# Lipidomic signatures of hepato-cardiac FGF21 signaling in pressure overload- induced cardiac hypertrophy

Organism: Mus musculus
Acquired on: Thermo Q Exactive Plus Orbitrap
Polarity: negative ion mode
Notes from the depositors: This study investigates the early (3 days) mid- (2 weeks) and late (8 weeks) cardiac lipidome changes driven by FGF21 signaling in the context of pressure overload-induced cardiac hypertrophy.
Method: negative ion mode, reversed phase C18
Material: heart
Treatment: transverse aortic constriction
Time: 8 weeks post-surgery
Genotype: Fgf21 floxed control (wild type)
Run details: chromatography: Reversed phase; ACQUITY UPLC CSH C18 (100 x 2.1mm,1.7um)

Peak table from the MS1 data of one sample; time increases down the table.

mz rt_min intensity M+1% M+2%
192.8554 16.02 4.8e5 - -
206.8501 16.02 4.5e5 - -
182.8556 16.02 4.4e5 - -
176.8584 16.02 4.4e5 - -
197.8514 16.02 4.1e5 - -
205.8770 16.02 4.1e5 - -
325.1848 16.13 3.0e6 - -
198.9410 16.14 4.2e5 - -
325.1849 16.21 3.1e6 - -
729.6163 16.23 5.4e5 49 -
199.8042 16.33 5.4e5 - -
182.8606 16.33 5.0e5 - -
179.8591 16.33 4.9e5 - -
180.8585 16.34 1.3e6 - -
197.8071 16.34 1.2e6 - -
178.8578 16.34 9.6e5 - -
177.8589 16.34 8.9e5 - -
195.8100 16.34 8.6e5 - -
174.8599 16.34 7.5e5 - -
212.8487 16.34 7.5e5 - -
325.1848 16.40 2.8e6 - -
745.6114 16.45 9.9e5 41 9
729.6164 16.45 6.5e5 50 13
325.1848 16.46 3.3e6 - -
325.1848 16.52 3.2e6 - -
190.8874 16.55 5.3e5 - -
325.1848 16.69 2.9e6 - -
325.1849 16.74 3.0e6 - -
325.1848 16.83 3.2e6 - -
325.1848 16.93 3.3e6 - -
177.8590 17.12 6.0e5 - -
297.1533 17.64 1.4e6 - -
195.8100 18.58 7.3e5 - -
297.1534 18.61 1.8e6 - -
325.1849 18.81 6.6e6 18 4
311.1692 18.81 4.7e6 18 5
339.2005 18.81 3.6e6 19 5
762.6013 18.81 7.4e5 - -
265.1482 18.81 7.3e5 14 -
311.1642 18.81 6.9e5 15 31
